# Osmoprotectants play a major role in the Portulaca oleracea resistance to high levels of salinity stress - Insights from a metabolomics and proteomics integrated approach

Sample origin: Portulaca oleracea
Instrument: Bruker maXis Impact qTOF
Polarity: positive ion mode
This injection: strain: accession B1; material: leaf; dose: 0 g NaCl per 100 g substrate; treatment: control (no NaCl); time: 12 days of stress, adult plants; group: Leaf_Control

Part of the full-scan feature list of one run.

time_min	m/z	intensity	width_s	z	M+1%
15.75	530.4	1.6e3	5	-	-
15.76	620.4	1.3e3	4	-	-
15.76	421.3	2.5e3	4	-	-
15.76	491.3	1.4e3	3	-	-
15.77	577.4	1.6e3	5	-	-
15.78	393.3	2.3e3	6	-	-
15.78	474.3	2.2e3	4	-	-
15.78	751.5	1.3e3	4	-	-
15.78	435.2	2.0e3	10	-	-
15.78	469.4	2.0e3	5	-	-
15.78	169.0	1.3e3	4	-	-
15.78	238.1	1.1e3	2	-	-
15.79	533.3	2.0e3	4	-	-
15.79	261.9	1.3e3	2	-	-
15.80	532.4	1.9e3	9	-	-
15.80	336.3	1.8e3	3	-	-
15.80	81.0	1.6e3	10	-	-
15.80	401.3	2.8e3	5	-	-
15.80	107.1	2.3e3	4	-	-
15.80	451.4	2.3e3	5	-	-
15.80	489.3	1.7e3	4	-	-
15.80	393.3	1.5e3	2	-	-
15.81	408.3	2.3e3	4	-	-
15.81	313.2	1.5e3	3	-	-
15.81	445.3	2.1e3	5	-	-
15.82	702.5	2.5e3	10	-	-
15.83	477.8	1.5e3	5	-	-
15.84	636.0	2.3e3	28	-	-
15.84	551.9	2.2e3	4	-	-
15.84	403.2	1.8e3	4	-	-
15.84	439.4	1.6e3	3	-	-
15.84	679.4	1.5e3	11	-	-
15.84	707.5	1.6e3	7	-	-
15.84	532.4	1.5e3	7	-	-
15.84	245.1	1.4e3	4	-	-
15.84	84.1	1.3e3	3	-	-
15.85	393.3	1.7e3	4	-	-
15.85	371.2	1.8e3	8	-	-
15.85	162.0	1.4e3	5	-	-
15.86	615.5	2.3e3	30	-	-
15.86	551.9	2.0e3	4	-	-
15.87	663.5	2.6e3	23	-	-
15.87	427.2	2.0e3	3	-	-
15.88	268.3	1.7e3	4	-	-
15.88	546.4	1.2e3	3	-	-
15.89	637.3	2.5e3	5	-	-
15.89	370.3	2.5e3	4	-	-
15.89	664.5	1.7e3	14	-	-
15.89	529.9	2.7e3	10	-	-
15.89	551.6	1.8e3	16	-	-
15.89	620.4	1.5e3	5	-	-
15.89	84.1	1.3e3	2	-	-
15.90	89.0	1.8e3	3	-	-
15.90	754.0	1.4e3	3	-	-
15.91	591.4	2.6e3	28	-	-
15.91	394.4	1.9e3	11	-	-
15.91	638.4	1.6e3	7	-	-
15.91	530.4	1.8e3	7	-	-
15.92	238.1	1.6e3	6	-	-
15.92	160.0	1.6e3	6	-	-
15.93	571.5	2.7e3	29	-	-
15.93	256.3	2.5e3	19	-	-
15.93	628.2	1.6e3	5	-	-
15.93	383.3	1.2e3	3	-	-
15.94	261.9	1.6e3	5	-	-
15.94	523.6	1.4e3	17	-	-
15.94	194.1	1.8e3	12	-	-
15.95	371.2	1.9e3	5	-	-
15.95	468.4	1.3e3	3	-	-
15.96	483.4	2.8e3	23	-	-
15.96	383.3	1.4e3	13	-	-
15.97	503.3	2.6e3	22	-	-
15.98	415.3	2.4e3	19	-	-
15.98	465.4	2.2e3	26	-	-
15.98	245.2	2.1e3	7	-	-
15.98	508.4	1.8e3	8	-	-
15.98	686.5	1.8e3	2	-	-
15.98	393.3	2.3e3	4	-	-
15.98	584.5	1.8e3	11	-	-
15.99	394.4	2.8e3	17	-	-
15.99	371.3	2.5e3	10	-	-
15.99	459.3	2.5e3	19	-	-
15.99	510.3	2.1e3	12	-	-
15.99	647.4	1.8e3	4	-	-
15.99	551.7	1.8e3	2	-	-
15.99	723.0	1.7e3	36	-	-
16.00	642.5	2.2e3	4	-	-
16.00	663.5	1.7e3	9	-	-
16.00	393.3	1.7e3	1	-	-
16.00	505.4	1.3e3	2	-	-
16.00	477.8	1.3e3	2	-	-
16.00	707.5	1.2e3	5	-	-
16.00	245.2	2.7e3	3	-	-
16.01	590.4	1.3e3	3	-	-
16.01	603.4	2.6e3	5	-	-
16.01	439.4	1.9e3	16	-	-
16.01	150.1	1.8e3	49	-	-
16.02	284.3	2.7e3	54	-	-
16.02	577.9	2.0e3	15	-	-
16.03	554.4	2.8e3	4	-	-
16.03	589.4	1.3e3	3	-	-
16.04	515.4	1.7e3	4	-	-
16.04	679.4	1.2e3	5	-	-
16.05	700.6	1.5e3	2	-	-
16.05	619.4	2.5e3	15	-	-
16.05	256.3	2.0e3	1	-	-
16.05	576.4	1.2e3	3	-	-
16.06	582.4	2.1e3	9	-	-
16.06	194.1	1.8e3	3	-	-
16.06	486.4	1.5e3	3	-	-
16.06	613.5	2.5e3	8	-	-
16.07	722.5	2.5e3	63	-	-
16.08	577.4	2.9e3	21	-	-
16.08	385.3	2.2e3	5	-	-
16.08	407.3	1.4e3	3	-	-
16.08	239.1	2.8e3	14	-	-
16.08	580.4	2.4e3	21	-	-
16.08	283.2	2.0e3	11	-	-
16.08	540.4	1.8e3	10	-	-
16.09	725.5	2.2e3	46	-	-
16.09	638.4	1.2e3	7	-	-
16.09	485.9	1.9e3	9	-	-
16.10	545.4	1.5e3	4	-	-
16.10	754.5	1.6e3	10	-	-
16.11	656.5	1.7e3	8	-	-
16.12	393.3	2.0e3	9	-	-
16.13	385.3	2.3e3	3	-	-
16.13	98.5	1.5e3	8	-	-
16.13	612.5	1.8e3	6	-	-
16.14	422.4	1.5e3	2	-	-
16.14	617.5	1.3e3	3	-	-
16.15	256.3	2.7e3	14	-	-
16.15	327.2	1.2e3	2	-	-
16.16	725.0	2.7e3	51	-	-
16.16	144.0	2.0e3	54	-	-
16.16	109.5	1.4e3	9	-	-
16.17	385.2	1.9e3	7	-	-
16.18	387.1	1.5e3	2	-	-
16.18	393.3	2.2e3	2	-	-
16.18	751.5	1.8e3	55	-	-
16.18	551.6	1.8e3	14	-	-
16.18	635.4	1.2e3	3	-	-
16.19	501.4	1.7e3	6	-	-
16.19	469.3	2.0e3	9	-	-
16.19	568.5	1.6e3	5	-	-
16.20	783.0	1.2e3	3	-	-
16.20	393.3	1.9e3	2	-	-
16.20	494.6	1.3e3	4	-	-
16.21	339.3	1.3e3	4	-	-
16.21	100.1	1.3e3	2	-	-
16.21	752.0	1.3e3	5	-	-
16.21	385.3	2.0e3	12	-	-
16.21	441.3	1.6e3	2	-	-
16.22	594.9	1.6e3	6	-	-
16.22	591.4	1.5e3	4	-	-
16.22	501.4	1.4e3	5	-	-
16.23	452.4	1.5e3	1	-	-
16.23	485.4	1.5e3	5	-	-
16.24	459.3	1.3e3	7	-	-
16.25	441.4	1.9e3	12	-	-
16.25	727.5	1.3e3	2	-	-
16.25	503.3	1.5e3	6	-	-
16.25	363.3	1.5e3	8	-	-
16.26	147.0	1.6e3	11	-	-
16.26	488.4	1.4e3	6	-	-
16.27	245.1	1.3e3	2	-	-
16.28	160.0	1.3e3	4	-	-
16.29	393.3	2.1e3	4	-	-
16.29	162.0	1.8e3	16	-	-
16.29	457.3	1.8e3	15	-	-
16.29	415.3	1.7e3	3	-	-
16.29	483.4	1.7e3	5	-	-
16.29	752.0	1.3e3	3	-	-
16.30	109.5	1.5e3	3	-	-
16.31	494.6	1.6e3	9	-	-
16.31	694.0	2.0e3	42	-	-
16.31	371.3	2.0e3	9	-	-
16.31	401.2	1.2e3	2	-	-
16.33	754.5	1.7e3	27	-	-
16.33	100.1	1.5e3	4	-	-
16.33	289.1	1.6e3	10	-	-
16.34	160.0	1.4e3	8	-	-
16.35	754.0	2.1e3	59	-	-
16.36	247.2	2.6e3	6	-	-
16.36	385.3	1.9e3	8	-	-
16.36	304.3	1.9e3	5	-	-
16.37	194.1	2.6e3	9	-	-
16.37	523.6	1.5e3	3	-	-
16.39	81.0	1.6e3	6	-	-
16.39	91.0	1.4e3	5	-	-
16.39	147.0	1.8e3	9	-	-
16.40	250.2	2.3e3	70	-	-
16.41	256.3	2.8e3	3	-	-
16.41	98.5	1.7e3	5	-	-
16.42	693.5	2.4e3	47	-	-
16.42	401.2	1.0e3	2	-	-
16.42	752.0	1.3e3	4	-	-
16.43	91.0	2.1e3	9	-	-
16.43	339.3	1.9e3	28	-	-
16.43	551.6	1.3e3	3	-	-
16.44	383.2	1.3e3	4	-	-
16.44	696.5	2.5e3	49	-	-
16.44	385.3	1.5e3	2	-	-
16.44	438.4	1.3e3	3	-	-
16.44	698.5	1.3e3	4	-	-
16.46	289.1	1.2e3	2	-	-
16.47	385.3	1.8e3	2	-	-
16.47	297.2	1.5e3	3	-	-
16.47	283.3	1.7e3	7	-	-
16.48	398.3	2.8e3	18	-	-
16.49	98.0	1.6e3	5	-	-
16.49	494.6	1.4e3	3	-	-
16.49	353.3	2.5e3	15	-	-
16.49	279.2	1.5e3	3	-	-
16.49	245.1	1.1e3	3	-	-
16.50	429.2	2.5e3	10	-	-
16.50	391.3	1.6e3	6	-	-
16.54	339.3	1.7e3	5	-	-
16.55	289.1	1.4e3	3	-	-
16.55	162.0	1.6e3	5	-	-
16.55	113.1	1.3e3	2	-	-
16.57	98.0	1.8e3	6	-	-
16.57	684.6	1.4e3	7	-	-
16.57	584.5	1.1e3	2	-	-
16.57	575.1	1.5e3	2	-	-
16.58	551.6	1.2e3	4	-	-
16.59	540.4	1.6e3	12	-	-
16.59	752.0	1.2e3	2	-	-
16.60	147.1	2.1e3	6	-	-
16.61	391.3	1.9e3	15	-	-
16.61	531.4	1.3e3	2	-	-
16.61	241.2	2.1e3	10	-	-
16.61	239.1	1.7e3	8	-	-
16.61	452.4	1.4e3	6	-	-
16.62	494.6	1.7e3	2	-	-
16.62	501.4	1.6e3	8	-	-
16.63	557.1	1.3e3	4	-	-
16.63	414.3	1.1e3	3	-	-
16.64	372.3	2.0e3	6	-	-
16.64	129.1	1.8e3	6	-	-
16.64	458.3	1.7e3	9	-	-
16.64	106.0	1.4e3	5	-	-
16.66	147.0	1.6e3	11	-	-
16.66	301.1	1.3e3	3	-	-
16.67	96.0	2.0e3	16	-	-
16.67	645.5	1.6e3	5	-	-
16.67	339.3	1.4e3	4	-	-
16.67	338.3	1.8e3	9	-	-
16.67	224.1	1.5e3	4	-	-
16.69	664.5	2.5e3	21	-	-
16.69	494.6	1.4e3	2	-	-
16.69	160.0	1.2e3	2	-	-
16.69	211.0	2.1e3	6	-	-
16.69	162.0	1.3e3	2	-	-
16.70	640.5	2.2e3	15	-	-
16.70	473.2	1.9e3	10	-	-
16.70	496.3	1.7e3	13	-	-
16.70	754.5	1.5e3	2	-	-
16.71	195.1	2.5e3	23	-	-
16.71	193.0	1.9e3	5	-	-
16.71	606.9	1.4e3	3	-	-
16.71	194.1	1.3e3	6	-	-
16.71	469.4	1.2e3	3	-	-
16.72	457.3	2.7e3	11	-	-
16.72	106.0	1.6e3	5	-	-
16.73	783.0	1.6e3	6	-	-
16.75	596.5	1.6e3	9	-	-
16.75	158.2	1.7e3	6	-	-
16.77	425.4	1.3e3	2	-	-
16.77	501.4	1.6e3	5	-	-
16.79	665.0	1.9e3	14	-	-
16.79	98.0	1.3e3	6	-	-
16.79	338.3	1.6e3	6	-	-
16.80	150.1	1.8e3	13	-	-
16.80	160.0	1.6e3	6	-	-
16.80	552.5	1.6e3	3	-	-
16.80	385.3	1.4e3	5	-	-
16.80	469.4	1.4e3	4	-	-
16.80	754.5	1.2e3	2	-	-
16.81	557.4	1.8e3	10	-	-
16.81	99.5	1.4e3	2	-	-
16.82	693.5	1.7e3	2	-	-
16.82	245.1	1.4e3	3	-	-
16.82	725.0	1.3e3	1	-	-
16.84	469.3	1.6e3	8	-	-
16.85	606.9	1.9e3	8	-	-
16.86	668.0	1.6e3	5	-	-
16.86	357.1	1.5e3	7	-	-
16.87	469.4	2.4e3	5	-	-
16.87	339.3	1.8e3	15	-	-
16.87	349.2	2.4e3	70	-	-
16.87	698.5	2.2e3	6	-	-
16.87	425.4	1.7e3	7	-	-
16.87	301.1	1.6e3	5	-	-
16.87	144.0	1.6e3	8	-	-
16.87	757.0	1.4e3	4	-	-
16.87	575.4	1.4e3	3	-	-
16.88	609.9	1.6e3	3	-	-
16.88	437.2	1.3e3	5	-	-
16.89	523.3	2.7e3	4	-	-
16.89	250.2	2.1e3	23	-	-
16.89	367.1	2.2e3	9	-	-
16.89	81.0	2.0e3	4	-	-
16.89	372.2	1.6e3	5	-	-
16.89	783.0	1.5e3	7	-	-
16.89	385.2	1.4e3	5	-	-
16.90	513.4	2.4e3	11	-	-
16.90	135.0	1.5e3	2	-	-
16.90	501.4	2.9e3	7	-	-
16.90	294.9	2.5e3	4	-	-
16.90	108.0	1.0e3	3	-	-
16.91	147.0	2.6e3	19	-	-
16.91	523.2	2.1e3	3	-	-
16.91	545.4	1.8e3	4	-	-
16.91	531.4	1.6e3	11	-	-
16.91	699.0	1.6e3	5	-	-
16.91	349.2	2.4e3	70	-	-
16.91	589.4	1.5e3	2	-	-
16.91	756.5	1.4e3	5	-	-
16.92	362.9	2.5e3	4	-	-
16.92	430.9	1.6e3	3	-	-
16.92	446.9	2.4e3	8	-	-
16.92	507.1	2.0e3	5	-	-
16.92	785.5	1.5e3	4	-	-
16.92	626.4	1.5e3	3	-	-
16.93	310.9	1.9e3	9	-	-
16.93	414.3	1.6e3	5	-	-
16.94	172.1	2.1e3	9	-	-
16.94	458.4	1.6e3	4	-	-
16.94	244.9	1.4e3	5	-	-
16.94	385.3	1.3e3	5	-	-
16.94	150.1	1.5e3	7	-	-
16.95	619.4	2.7e3	7	-	-
16.95	517.4	1.4e3	4	-	-
16.96	261.1	2.1e3	6	-	-
16.96	557.1	1.5e3	6	-	-
16.96	677.4	2.1e3	11	-	-
16.96	530.8	1.3e3	5	-	-
16.96	502.4	1.1e3	2	-	-
16.97	429.3	1.8e3	3	-	-
16.97	409.2	1.6e3	7	-	-
16.97	783.0	1.2e3	2	-	-
16.97	471.1	1.6e3	6	-	-
16.97	365.2	1.5e3	6	-	-
16.98	667.5	2.9e3	20	-	-
16.98	455.1	2.3e3	12	-	-
16.98	347.3	1.8e3	5	-	-
16.98	675.4	1.7e3	6	-	-
16.98	122.1	1.7e3	6	-	-
16.98	614.8	1.5e3	3	-	-
16.98	521.8	1.4e3	6	-	-
16.99	232.9	2.0e3	8	-	-
16.99	250.9	2.0e3	3	-	-
16.99	546.8	1.7e3	4	-	-
16.99	222.8	1.7e3	5	-	-
17.00	342.9	2.8e3	5	-	-
17.00	485.3	2.5e3	8	-	-
17.00	412.8	1.4e3	3	-	-
17.00	617.4	1.4e3	6	-	-
17.00	616.9	2.3e3	6	-	-
17.00	266.8	1.8e3	3	-	-
17.00	232.1	1.7e3	3	-	-
17.00	104.1	1.4e3	1	-	-
17.01	248.9	2.3e3	6	-	-
17.01	265.1	2.6e3	5	-	-
17.01	585.4	2.2e3	6	-	-
17.01	358.9	1.7e3	5	-	-
17.01	562.8	1.3e3	3	-	-
17.02	674.9	2.9e3	6	-	-
17.02	606.9	2.4e3	6	-	-
17.02	112.9	2.9e3	7	-	-
17.02	179.1	1.7e3	3	-	-
17.03	523.6	1.9e3	8	-	-
17.03	494.6	1.9e3	21	-	-
17.03	526.4	1.3e3	3	-	-
17.04	343.1	2.8e3	2	-	-
17.04	383.1	1.3e3	4	-	-
17.04	389.0	1.2e3	4	-	-
17.05	422.3	1.9e3	2	-	-
17.05	195.1	1.9e3	7	-	-
17.05	665.0	2.5e3	5	-	-
17.05	338.3	2.0e3	2	-	-
17.05	241.2	1.8e3	1	-	-
17.06	246.1	2.6e3	2	-	-
17.06	261.1	2.0e3	2	-	-
17.06	406.3	1.4e3	2	-	-
17.06	485.8	2.8e3	3	-	-
17.06	212.1	1.4e3	3	-	-
17.07	301.9	2.7e3	1	-	-
17.07	531.9	2.6e3	2	-	-
17.07	297.9	2.5e3	3	-	-
17.07	469.8	2.0e3	1	-	-
17.07	220.0	1.9e3	5	-	-
17.07	244.9	1.4e3	3	-	-
17.07	263.9	2.9e3	2	-	-
17.07	292.9	2.8e3	2	-	-
17.07	283.9	2.7e3	1	-	-
17.07	295.9	2.4e3	2	-	-
17.08	290.9	2.8e3	3	-	-
17.08	307.9	2.5e3	3	-	-
